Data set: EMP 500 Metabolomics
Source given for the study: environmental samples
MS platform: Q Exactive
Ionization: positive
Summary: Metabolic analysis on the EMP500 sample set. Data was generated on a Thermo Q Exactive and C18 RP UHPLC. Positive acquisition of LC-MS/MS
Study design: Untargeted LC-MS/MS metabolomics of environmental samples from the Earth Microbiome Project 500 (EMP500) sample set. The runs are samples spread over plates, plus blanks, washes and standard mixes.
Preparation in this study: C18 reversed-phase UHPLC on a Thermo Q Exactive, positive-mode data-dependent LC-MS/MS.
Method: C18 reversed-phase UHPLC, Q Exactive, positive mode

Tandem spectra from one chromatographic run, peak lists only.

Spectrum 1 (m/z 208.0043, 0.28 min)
small peaks [≤ 5 %]: 132.1022, 94.0652, 74.0967, 69.0338 | mid-size peaks [5–20 %]: 194.0429, 184.0123, 166.0840, 146.9513, 90.9767, 62.9821 | big peaks [> 20 %]: 208.0042, 140.0682, 82.9450, 80.9480

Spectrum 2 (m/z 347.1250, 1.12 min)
small peaks [≤ 5 %]: 324.9678, 249.7399, 221.1260, 201.1235, 190.0988, 161.9387, 95.0857, 72.0812 | mid-size peaks [5–20 %]: 268.1654, 267.1329, 196.0954, 102.0917 | big peaks [> 20 %]: 347.1255, 139.0843

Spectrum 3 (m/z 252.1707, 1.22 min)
small peaks [≤ 5 %]: 228.9145, 170.0781, 141.0102, 116.9658, 97.0649, 86.0968, 84.9598 | mid-size peaks [5–20 %]: 136.0620 | big peaks [> 20 %]: 252.1710, 194.1291, 137.0460

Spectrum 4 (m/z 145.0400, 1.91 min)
small peaks [≤ 5 %]: 104.0086, 100.1121, 99.0440, 85.0399, 85.0285, 81.0144, 62.9294, 56.9652 | mid-size peaks [5–20 %]: 121.9662, 120.9807, 102.9702, 97.0076 | big peaks [> 20 %]: 122.0192, 84.9598

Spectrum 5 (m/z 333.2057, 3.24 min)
mid-size peaks [5–20 %]: 155.1068, 125.0963, 109.0650, 105.0700, 93.0699, 81.0701, 79.0545, 67.0546 | big peaks [> 20 %]: 333.2034, 315.1944, 163.0755, 135.0806, 109.1013, 107.0856

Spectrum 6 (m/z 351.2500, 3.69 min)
big peaks [> 20 %]: 145.1012, 133.1013, 131.0856, 129.0698, 119.0856, 117.0698, 107.0856, 99.0805, 95.0856, 93.0699, 91.0543, 81.0700, 79.0544, 67.0546

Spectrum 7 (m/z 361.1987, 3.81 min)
small peaks [≤ 5 %]: 105.0699, 91.0542, 83.0855 | mid-size peaks [5–20 %]: 293.2107, 211.1323, 193.1220, 119.0854, 109.1014, 95.0853, 93.0700, 81.0701, 79.0544, 67.0546 | big peaks [> 20 %]: 361.1984

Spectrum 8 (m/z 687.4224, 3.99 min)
mid-size peaks [5–20 %]: 687.4241, 383.2159, 353.2089, 287.1254, 259.1302, 231.1353, 192.1119, 191.1044, 149.0937 | big peaks [> 20 %]: 382.2117, 302.1484, 274.1533, 273.1458, 177.0887

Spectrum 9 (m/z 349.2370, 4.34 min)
big peaks [> 20 %]: 349.2349, 149.0962, 131.0855, 113.0597, 109.0648, 107.0855, 105.0699, 95.0491, 93.0699, 91.0542, 81.0700, 79.0544, 69.0702, 67.0545

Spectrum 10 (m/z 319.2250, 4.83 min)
mid-size peaks [5–20 %]: 163.1118, 131.0860, 119.0854, 107.0857, 105.0699, 95.0855, 93.0697, 91.0543, 81.0701, 71.0858, 69.0700, 67.0547, 55.0548 | big peaks [> 20 %]: 319.2245

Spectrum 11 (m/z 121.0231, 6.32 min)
big peaks [> 20 %]: 108.0480, 104.0708, 74.0603, 61.0110, 56.0502

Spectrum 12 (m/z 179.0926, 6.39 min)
small peaks [≤ 5 %]: 148.9620, 139.0978, 139.0866, 125.9722, 117.9806, 115.9639, 114.9563, 82.0288, 57.9353 | mid-size peaks [5–20 %]: 164.0822, 140.9960, 98.9613 | big peaks [> 20 %]: 139.9880, 116.9720

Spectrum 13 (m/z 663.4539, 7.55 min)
small peaks [≤ 5 %]: 67.8831 | mid-size peaks [5–20 %]: 607.3889, 523.6946, 111.9437 | big peaks [> 20 %]: 551.3277, 496.2680, 495.2663, 439.2039, 383.1421, 327.0786, 57.0704

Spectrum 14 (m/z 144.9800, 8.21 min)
small peaks [≤ 5 %]: 144.9824, 122.9699, 100.1122, 85.0398, 80.9394 | mid-size peaks [5–20 %]: 103.9556, 62.9294, 59.0608 | big peaks [> 20 %]: 121.9662

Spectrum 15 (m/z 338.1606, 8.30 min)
small peaks [≤ 5 %]: 314.8734, 273.8660, 250.9377 | mid-size peaks [5–20 %]: 332.8465, 310.8481, 297.1529, 292.8736, 274.8643, 251.9248, 234.8692, 232.9287, 84.9598 | big peaks [> 20 %]: 338.1605, 296.1498

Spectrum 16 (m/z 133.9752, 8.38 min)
mid-size peaks [5–20 %]: 133.9746, 117.9595, 101.0111, 98.0073, 92.9484 | big peaks [> 20 %]: 119.9572, 115.9641, 100.0058, 99.0060, 91.0005, 90.0008, 89.0020, 84.9598, 74.9378
